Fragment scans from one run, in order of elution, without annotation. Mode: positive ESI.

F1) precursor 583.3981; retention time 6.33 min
102.092 <200>
169.049 <174>
172.087 <219>
187.057 <303>
211.130 <206>
239.166 <625>
245.168 <206>
267.199 <251>
270.187 <226>
271.184 <174>
286.188 <419>
287.189 <181>
294.187 <232>
298.221 <258>
322.221 <206>
385.228 <999>
437.323 <677>
563.375 <226>

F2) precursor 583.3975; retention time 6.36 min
129.064 <135>
169.049 <177>
211.139 <143>
219.170 <131>
220.173 <116>
239.163 <401>
267.192 <158>
270.187 <177>
286.179 <285>
287.189 <201>
298.216 <197>
321.307 <116>
357.194 <162>
368.346 <444>
369.391 <150>
385.220 <999>
386.227 <281>
437.323 <733>

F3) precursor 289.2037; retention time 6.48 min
130.072 <86>
133.062 <89>
146.062 <163>
147.066 <99>
159.068 <134>
160.072 <89>
162.070 <102>
174.051 <112>
175.064 <958>
176.075 <118>
186.057 <326>
188.076 <425>
202.097 <99>
204.104 <89>
226.131 <86>
244.141 <112>
286.180 <370>
287.188 <999>

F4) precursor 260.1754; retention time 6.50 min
81.071 <167>
130.065 <106>
131.084 <91>
146.062 <118>
148.072 <76>
159.077 <87>
162.061 <140>
172.095 <110>
174.057 <80>
175.065 <999>
176.070 <235>
184.082 <110>
186.055 <80>
188.076 <224>
189.084 <182>
214.085 <114>

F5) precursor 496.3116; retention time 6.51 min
258.149 <777>
269.119 <777>
286.195 <999>
345.805 <703>
437.329 <887>

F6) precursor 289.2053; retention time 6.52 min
147.075 <114>
148.072 <73>
159.069 <111>
174.053 <87>
175.065 <999>
184.078 <67>
184.883 <73>
186.059 <73>
187.060 <367>
188.070 <204>
189.076 <166>
200.108 <64>
201.083 <58>
202.101 <70>
273.107 <64>
286.183 <274>
287.190 <335>
289.201 <248>

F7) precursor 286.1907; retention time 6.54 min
111.125 <62>
124.087 <72>
131.077 <82>
132.057 <62>
146.067 <62>
147.069 <75>
158.062 <77>
174.063 <80>
175.064 <999>
176.070 <131>
186.057 <816>
187.058 <247>
188.075 <247>
189.079 <90>
202.089 <244>
268.179 <62>
272.209 <82>
284.300 <136>

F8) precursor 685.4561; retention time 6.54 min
133.953 <817>
287.188 <636>
327.229 <999>
341.223 <787>
401.328 <757>
404.360 <878>
412.345 <666>
413.070 <575>
441.217 <817>
478.218 <575>
537.191 <727>
552.350 <575>
683.896 <817>

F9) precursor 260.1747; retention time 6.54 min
119.077 <262>
129.064 <205>
133.055 <237>
146.065 <221>
147.076 <254>
158.058 <180>
173.092 <180>
175.066 <999>
175.946 <262>
176.070 <205>
186.072 <213>
188.068 <311>
190.085 <188>
245.118 <156>
258.155 <164>

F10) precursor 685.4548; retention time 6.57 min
286.174 <372>
306.190 <999>
310.185 <450>
314.228 <607>
321.226 <568>
327.229 <627>
536.364 <392>

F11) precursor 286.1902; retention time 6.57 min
144.044 <137>
145.055 <137>
146.058 <153>
147.069 <141>
159.076 <215>
171.786 <211>
174.053 <153>
175.065 <999>
176.065 <162>
185.083 <149>
186.055 <850>
187.060 <133>
188.073 <327>
196.072 <141>
200.075 <195>
202.088 <211>
207.093 <191>
213.079 <149>

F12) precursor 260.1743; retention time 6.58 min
146.063 <279>
147.066 <177>
158.070 <134>
159.073 <124>
172.062 <156>
173.092 <220>
174.049 <193>
175.066 <999>
186.090 <107>
189.067 <140>
198.094 <118>
202.079 <150>

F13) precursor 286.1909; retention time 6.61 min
95.087 <100>
120.080 <132>
144.082 <96>
147.069 <121>
159.074 <220>
174.061 <167>
175.066 <871>
184.078 <92>
186.058 <999>
188.075 <292>
198.090 <128>
200.072 <96>
201.074 <135>
202.092 <103>
203.095 <107>
214.095 <117>
284.172 <107>
284.296 <245>

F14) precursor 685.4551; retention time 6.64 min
99.050 <720>
230.098 <558>
270.177 <488>
309.266 <604>
353.183 <604>
354.790 <744>
359.367 <674>
383.140 <720>
385.226 <650>
402.210 <767>
439.199 <999>
496.275 <650>
531.814 <558>
551.325 <511>
552.322 <720>
608.413 <581>
609.414 <465>
665.472 <581>

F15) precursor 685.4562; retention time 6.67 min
107.970 <511>
200.163 <604>
211.139 <674>
278.123 <790>
289.190 <441>
347.290 <488>
370.360 <488>
384.775 <999>
398.295 <651>
440.219 <418>
441.218 <999>
496.290 <441>
497.263 <511>
552.347 <627>
553.340 <488>
608.409 <535>
609.403 <488>

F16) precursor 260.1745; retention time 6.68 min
131.070 <169>
146.059 <145>
147.071 <103>
158.078 <182>
159.122 <157>
162.054 <133>
172.079 <182>
174.058 <200>
175.065 <999>
176.065 <157>
177.090 <127>
186.065 <345>
188.077 <266>
189.076 <212>
258.154 <157>

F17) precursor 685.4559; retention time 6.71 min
123.124 <479>
189.102 <999>
265.960 <624>
283.248 <500>
286.184 <708>
288.204 <479>
326.272 <520>
360.175 <416>
364.166 <541>
439.211 <416>
440.196 <395>
497.251 <749>
505.598 <500>
551.317 <666>
552.325 <416>
554.352 <416>
623.343 <520>
634.580 <645>

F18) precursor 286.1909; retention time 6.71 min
100.073 <119>
133.048 <106>
146.062 <155>
147.069 <133>
160.072 <159>
162.063 <137>
167.074 <106>
172.079 <128>
175.065 <999>
185.065 <137>
186.058 <818>
188.072 <407>
197.081 <102>
200.068 <106>
201.080 <106>
202.079 <168>
269.130 <133>
284.333 <203>

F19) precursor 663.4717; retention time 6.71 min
251.046 <46>
274.225 <75>
285.699 <62>
299.998 <57>
363.169 <55>
381.269 <53>
383.142 <247>
421.232 <62>
439.204 <407>
440.194 <140>
495.266 <999>
496.262 <201>
551.325 <763>
552.335 <251>
553.333 <119>
607.387 <265>
608.387 <135>
661.579 <50>

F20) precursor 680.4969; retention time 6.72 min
304.130 <102>
365.262 <102>
383.139 <269>
385.225 <95>
439.200 <203>
440.196 <102>
495.264 <999>
496.267 <285>
497.248 <92>
534.623 <138>
551.328 <488>
552.331 <197>
552.500 <95>
553.365 <111>
597.315 <82>
607.388 <757>
608.386 <236>
678.423 <85>

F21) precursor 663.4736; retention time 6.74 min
144.082 <72>
268.158 <62>
289.254 <59>
309.118 <55>
327.078 <171>
363.188 <65>
383.142 <312>
384.149 <82>
439.203 <463>
440.192 <64>
495.268 <999>
496.264 <317>
497.272 <96>
551.325 <632>
552.339 <174>
578.522 <62>
607.390 <238>
608.398 <106>

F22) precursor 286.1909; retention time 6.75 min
146.062 <102>
147.073 <102>
159.073 <102>
162.053 <175>
172.095 <98>
174.055 <135>
174.141 <106>
175.066 <999>
176.066 <147>
184.085 <245>
186.055 <461>
187.056 <237>
188.071 <604>
189.071 <184>
200.074 <175>
203.085 <98>
214.099 <143>
240.144 <98>

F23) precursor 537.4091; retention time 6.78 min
230.997 <305>
260.166 <999>
286.076 <244>
286.205 <232>
288.204 <244>

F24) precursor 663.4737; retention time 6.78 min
251.050 <47>
302.186 <63>
327.082 <112>
363.176 <50>
383.140 <428>
384.143 <95>
439.200 <561>
440.205 <185>
495.265 <887>
496.264 <331>
497.268 <73>
546.507 <67>
551.322 <999>
552.332 <378>
607.386 <455>
608.394 <155>
622.594 <58>
642.632 <58>

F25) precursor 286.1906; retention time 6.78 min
147.073 <56>
159.065 <121>
160.063 <77>
173.075 <112>
174.057 <174>
175.066 <630>
176.056 <109>
183.024 <92>
184.069 <65>
186.055 <999>
188.073 <160>
189.084 <62>
198.088 <112>
200.059 <74>
202.089 <195>
247.187 <59>
260.150 <56>
284.284 <145>

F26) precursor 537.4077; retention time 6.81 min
172.078 <416>
258.150 <604>
286.169 <999>
367.238 <521>
534.520 <625>
535.523 <500>

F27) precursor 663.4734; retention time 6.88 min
251.056 <38>
327.076 <67>
328.085 <54>
363.182 <31>
383.140 <289>
384.151 <44>
439.204 <462>
440.208 <123>
441.217 <36>
495.266 <999>
496.271 <366>
497.272 <42>
551.327 <596>
552.332 <214>
553.343 <38>
607.395 <219>
608.395 <113>
609.405 <32>

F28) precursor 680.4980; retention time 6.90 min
147.120 <60>
227.149 <60>
299.083 <91>
307.111 <73>
383.149 <78>
384.149 <89>
439.207 <452>
440.208 <96>
495.268 <999>
496.267 <387>
537.413 <69>
551.329 <857>
552.333 <265>
553.341 <151>
607.385 <467>
608.392 <189>
663.453 <240>
664.460 <109>

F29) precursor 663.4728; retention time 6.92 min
251.043 <40>
307.118 <38>
327.069 <89>
363.178 <34>
383.141 <311>
384.151 <76>
439.205 <537>
440.207 <139>
495.265 <999>
496.271 <254>
497.269 <69>
551.329 <965>
552.332 <189>
553.330 <38>
607.389 <238>
608.395 <116>
609.395 <35>
663.464 <34>

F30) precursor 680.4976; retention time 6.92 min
91.060 <78>
251.051 <69>
271.225 <66>
307.117 <83>
327.079 <64>
383.139 <140>
384.150 <133>
439.203 <755>
440.203 <145>
495.262 <780>
496.264 <318>
551.325 <975>
552.323 <216>
607.388 <999>
608.398 <237>
609.406 <83>
663.456 <154>
664.464 <259>

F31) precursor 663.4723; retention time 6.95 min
251.056 <60>
307.118 <32>
327.083 <82>
328.085 <26>
363.180 <31>
383.142 <425>
384.145 <60>
439.206 <514>
440.206 <112>
495.268 <999>
496.269 <251>
497.266 <72>
551.330 <784>
552.335 <282>
553.333 <64>
607.391 <306>
608.397 <92>
609.399 <66>

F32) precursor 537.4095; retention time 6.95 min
172.054 <464>
260.180 <392>
286.188 <374>
303.176 <535>
355.114 <482>
369.216 <446>
396.339 <374>
420.254 <357>
495.312 <999>
496.309 <803>
513.296 <482>

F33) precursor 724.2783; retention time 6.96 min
359.051 <25>
439.206 <12>
495.271 <38>
551.330 <14>
552.319 <14>
607.393 <36>
611.136 <14>
663.453 <15>
667.199 <30>
668.206 <12>
669.202 <12>
683.235 <257>
684.238 <90>
685.233 <74>
685.440 <999>
686.247 <19>
686.440 <359>
687.443 <33>

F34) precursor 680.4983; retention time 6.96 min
259.145 <111>
301.137 <95>
327.091 <147>
383.145 <495>
384.135 <111>
439.203 <957>
441.209 <131>
495.267 <765>
496.270 <270>
497.256 <103>
551.326 <924>
552.330 <523>
607.393 <999>
608.402 <512>
643.291 <209>
644.298 <111>
663.451 <468>
664.440 <114>

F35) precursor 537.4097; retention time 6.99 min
260.162 <479>
286.180 <903>
369.218 <533>
463.696 <260>
495.290 <999>
496.301 <821>
534.347 <233>

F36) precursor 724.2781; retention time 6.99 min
279.124 <15>
439.206 <22>
495.270 <43>
496.272 <18>
551.332 <30>
552.335 <19>
607.390 <27>
627.183 <21>
663.450 <17>
667.198 <22>
669.203 <14>
683.234 <210>
684.238 <53>
685.229 <62>
685.440 <999>
686.439 <237>
687.457 <22>
721.198 <13>

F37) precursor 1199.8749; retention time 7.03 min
537.395 <999>
538.397 <202>
539.395 <56>
540.393 <12>
577.333 <27>
579.339 <11>
685.435 <145>
686.438 <50>
687.440 <11>

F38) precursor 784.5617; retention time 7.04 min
118.133 <69>
121.931 <60>
122.100 <999>
123.098 <300>
124.087 <76>
285.172 <48>
366.334 <44>
383.138 <51>
439.198 <155>
495.268 <67>
496.253 <58>
559.352 <48>
608.379 <55>
663.437 <62>

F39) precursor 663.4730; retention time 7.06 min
251.047 <28>
307.112 <72>
327.070 <87>
363.169 <65>
383.140 <631>
384.149 <58>
439.202 <976>
440.207 <149>
495.265 <999>
496.267 <397>
496.722 <27>
497.269 <25>
551.326 <866>
552.327 <183>
553.331 <47>
607.391 <346>
608.396 <87>
609.392 <42>

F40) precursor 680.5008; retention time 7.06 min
251.041 <78>
283.259 <63>
329.076 <68>
355.173 <71>
363.169 <63>
383.146 <227>
384.140 <177>
439.200 <373>
440.207 <126>
495.265 <999>
496.267 <328>
551.326 <717>
552.339 <272>
553.348 <63>
606.557 <66>
607.391 <923>
608.391 <247>
663.447 <328>

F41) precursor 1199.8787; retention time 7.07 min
537.396 <999>
538.397 <241>
539.397 <53>
540.395 <14>
685.437 <129>
686.439 <49>
687.446 <14>

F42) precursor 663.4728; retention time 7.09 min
307.106 <39>
327.083 <52>
363.180 <51>
383.139 <337>
384.145 <97>
385.156 <50>
439.204 <451>
440.205 <95>
441.212 <45>
495.268 <999>
496.269 <271>
497.270 <36>
551.330 <600>
552.334 <190>
553.333 <36>
607.392 <228>
608.405 <106>
663.465 <39>

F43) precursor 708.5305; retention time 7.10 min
251.052 <108>
383.148 <147>
384.143 <154>
406.966 <189>
439.201 <501>
440.205 <189>
484.834 <143>
495.269 <999>
496.274 <189>
497.263 <131>
551.328 <995>
552.329 <355>
607.393 <517>
608.401 <336>
663.457 <625>
664.443 <309>
665.491 <116>
691.335 <127>

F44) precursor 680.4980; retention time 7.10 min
309.288 <95>
327.075 <87>
339.347 <82>
341.341 <102>
383.143 <120>
439.202 <736>
440.210 <166>
441.201 <118>
495.268 <999>
496.272 <164>
550.422 <89>
551.328 <818>
552.338 <181>
553.337 <97>
607.393 <818>
608.389 <212>
663.459 <151>
664.458 <118>

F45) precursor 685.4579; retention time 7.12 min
288.205 <415>
439.202 <553>
483.685 <446>
496.267 <815>
497.268 <999>
549.464 <415>
552.322 <415>
553.343 <984>
607.894 <661>
609.393 <507>
671.338 <461>
679.904 <584>
683.420 <415>

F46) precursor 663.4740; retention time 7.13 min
251.052 <73>
327.078 <61>
343.240 <35>
383.143 <362>
384.151 <99>
439.203 <502>
440.209 <195>
495.266 <999>
496.268 <292>
530.580 <42>
551.332 <732>
552.334 <385>
553.352 <59>
567.767 <44>
603.455 <42>
607.396 <320>
608.398 <111>
614.291 <51>

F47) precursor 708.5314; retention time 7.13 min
311.286 <112>
383.134 <254>
384.126 <109>
439.201 <347>
440.205 <161>
495.263 <999>
496.272 <366>
538.404 <96>
551.333 <614>
552.344 <263>
553.335 <154>
576.227 <129>
607.395 <797>
608.400 <247>
663.449 <347>
664.461 <135>
665.467 <119>
706.412 <103>

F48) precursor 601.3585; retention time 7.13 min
188.061 <517>
202.116 <678>
495.304 <464>
598.876 <500>
599.340 <999>
599.469 <428>

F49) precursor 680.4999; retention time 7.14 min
97.074 <97>
166.087 <90>
327.091 <97>
383.133 <324>
384.134 <117>
439.206 <538>
440.220 <120>
441.208 <157>
495.265 <999>
496.279 <498>
497.264 <110>
537.401 <104>
551.326 <802>
552.317 <167>
586.926 <100>
607.395 <859>
608.393 <100>
663.445 <361>

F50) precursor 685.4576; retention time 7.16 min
351.843 <360>
383.141 <327>
384.139 <327>
385.139 <409>
403.234 <409>
439.187 <344>
441.206 <327>
495.254 <409>
496.265 <999>
497.265 <557>
498.275 <557>
552.323 <934>
553.352 <393>
609.405 <327>
614.656 <327>
636.351 <459>
646.553 <573>
664.480 <491>

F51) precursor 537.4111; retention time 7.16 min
195.101 <452>
286.187 <923>
369.217 <999>
534.326 <320>
534.502 <264>
535.108 <283>
535.355 <547>
535.453 <339>

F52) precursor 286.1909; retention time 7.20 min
130.066 <59>
146.062 <79>
147.070 <260>
158.095 <77>
160.081 <69>
174.055 <79>
175.066 <337>
176.065 <134>
184.088 <67>
186.059 <999>
188.073 <126>
189.085 <94>
190.094 <89>
207.066 <82>
234.822 <92>
256.168 <79>
258.151 <67>
284.333 <67>

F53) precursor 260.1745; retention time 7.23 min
104.053 <101>
145.094 <134>
146.069 <101>
147.074 <350>
148.073 <244>
158.054 <175>
159.067 <267>
160.066 <129>
172.079 <92>
173.109 <106>
175.064 <999>
176.072 <115>
177.073 <134>
186.056 <157>
188.072 <290>
189.085 <253>
214.170 <97>
258.232 <101>

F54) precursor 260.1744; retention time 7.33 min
131.063 <191>
147.070 <339>
159.069 <154>
160.072 <160>
162.062 <129>
175.066 <999>
176.066 <99>
177.072 <179>
186.059 <376>
188.074 <222>
188.235 <129>
189.075 <370>

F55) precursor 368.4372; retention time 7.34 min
199.964 <193>
228.148 <176>
284.291 <999>
285.297 <160>
286.357 <193>
330.268 <185>
366.383 <462>

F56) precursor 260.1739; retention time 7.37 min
132.042 <71>
133.077 <67>
137.151 <87>
146.060 <90>
157.094 <77>
158.061 <71>
159.065 <87>
162.061 <90>
163.061 <87>
175.064 <999>
176.068 <71>
186.057 <247>
188.073 <119>
204.104 <103>
244.131 <67>
258.145 <48>

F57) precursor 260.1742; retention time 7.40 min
130.065 <106>
147.073 <390>
160.074 <113>
174.057 <73>
175.066 <999>
176.060 <135>
187.056 <80>
190.093 <80>
258.150 <157>

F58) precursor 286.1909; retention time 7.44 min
91.054 <201>
133.055 <195>
146.070 <128>
159.069 <134>
174.057 <190>
175.065 <826>
176.073 <151>
177.064 <167>
184.078 <218>
186.060 <999>
187.065 <134>
188.075 <737>
200.114 <173>
201.074 <134>
230.126 <218>
248.814 <139>
270.187 <212>
284.333 <290>

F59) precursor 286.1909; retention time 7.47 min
122.968 <188>
132.079 <175>
138.071 <156>
146.064 <247>
158.062 <175>
159.065 <143>
174.066 <149>
175.072 <331>
176.069 <156>
186.061 <999>
187.077 <143>
188.072 <260>
189.093 <162>
196.080 <143>
198.097 <266>
200.063 <156>
202.087 <175>
284.330 <292>

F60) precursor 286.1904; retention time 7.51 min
147.070 <61>
157.086 <75>
159.076 <111>
162.078 <70>
171.068 <58>
174.066 <56>
175.065 <462>
185.091 <78>
186.055 <999>
187.055 <128>
188.072 <67>
189.079 <95>
200.074 <67>
201.082 <58>
202.087 <75>
212.113 <64>
255.199 <120>
260.212 <75>

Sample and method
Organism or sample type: Pseudomonas aeruginosa
Mass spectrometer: microTOF LC
Study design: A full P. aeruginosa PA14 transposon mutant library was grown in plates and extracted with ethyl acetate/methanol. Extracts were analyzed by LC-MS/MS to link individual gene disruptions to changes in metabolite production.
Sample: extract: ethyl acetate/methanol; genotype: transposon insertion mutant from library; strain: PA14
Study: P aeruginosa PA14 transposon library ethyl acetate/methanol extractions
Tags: proteomics
MassIVE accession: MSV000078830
